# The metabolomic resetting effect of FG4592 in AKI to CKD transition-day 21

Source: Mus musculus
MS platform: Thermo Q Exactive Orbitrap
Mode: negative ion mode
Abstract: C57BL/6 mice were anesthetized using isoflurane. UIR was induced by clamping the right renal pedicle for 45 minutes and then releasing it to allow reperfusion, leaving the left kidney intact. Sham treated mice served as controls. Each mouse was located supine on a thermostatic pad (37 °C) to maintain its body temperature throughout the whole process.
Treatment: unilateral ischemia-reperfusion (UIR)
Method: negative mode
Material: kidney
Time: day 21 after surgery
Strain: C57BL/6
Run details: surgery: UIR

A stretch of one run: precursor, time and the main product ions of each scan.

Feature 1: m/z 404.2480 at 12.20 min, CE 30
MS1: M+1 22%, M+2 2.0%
404.2483=999 | 226.9866=127 | 269.0346=118 | 271.0327=12 | 359.0840=12 | 244.9973=11 | 79.9554=7

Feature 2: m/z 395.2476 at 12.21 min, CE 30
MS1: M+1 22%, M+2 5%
395.2480=999 | 94.9793=41 | 61.9868=40 | 116.9275=18 | 79.9556=10 | 269.0339=10 | 226.9867=6

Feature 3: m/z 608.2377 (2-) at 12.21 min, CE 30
1181.5088=999 | 1182.5117=454 | 1183.4908=90 | 131.2847=38

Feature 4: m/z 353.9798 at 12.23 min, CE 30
353.9801=999 | 87.9989=168 | 137.9955=57 | 88.0383=33 | 61.9866=29 | 308.9026=23 | 310.9033=20 | 116.9272=14 | 74.0133=14 | 78.8790=13

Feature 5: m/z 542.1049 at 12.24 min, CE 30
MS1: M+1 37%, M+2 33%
61.9868=999 | 256.2368=339 | 255.2333=203

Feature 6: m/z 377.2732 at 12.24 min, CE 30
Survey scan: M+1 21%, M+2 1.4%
74.0232=999 | 116.9272=895 | 61.9869=765 | 226.7576=664 | 121.9701=630 | 77.0540=507

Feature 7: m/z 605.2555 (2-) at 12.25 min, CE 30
1165.5120=999 | 1166.5145=658 | 1167.5088=147 | 129.5075=35 | 494.7171=33

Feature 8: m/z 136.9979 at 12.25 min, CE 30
93.0331=999 | 109.0029=734 | 93.0439=169 | 99.9241=143 | 65.9970=114 | 94.0283=100 | 80.9634=78

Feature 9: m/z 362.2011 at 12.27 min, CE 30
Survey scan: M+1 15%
362.2013=999 | 61.9868=64 | 228.9850=17 | 325.2202=14 | 73.0996=10 | 150.9886=9 | 91.0022=9 | 92.9502=8 | 83.0898=8

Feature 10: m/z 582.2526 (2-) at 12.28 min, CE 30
494.2185=999 | 113.0230=516 | 494.7195=473 | 989.4428=464 | 990.4471=266 | 827.3906=234 | 85.0279=226 | 101.0226=181 | 765.3904=149 | 927.4402=126 | 495.2200=122 | 828.3854=76 | 971.4310=69 | 991.4514=68 | 92.6753=55 | 593.2258=52 | 116.9268=48 | 99.0073=37 | 1045.9292=34 | 441.5864=34

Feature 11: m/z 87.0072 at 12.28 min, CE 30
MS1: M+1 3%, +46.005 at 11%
87.0073=999 | 59.0124=42 | 64.0505=28 | 52.0683=28

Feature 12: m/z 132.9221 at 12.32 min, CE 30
115.9194=999 | 132.9211=125 | 107.0349=85 | 90.0081=72 | 115.0021=68 | 116.9197=68 | 71.0121=41 | 72.9913=31
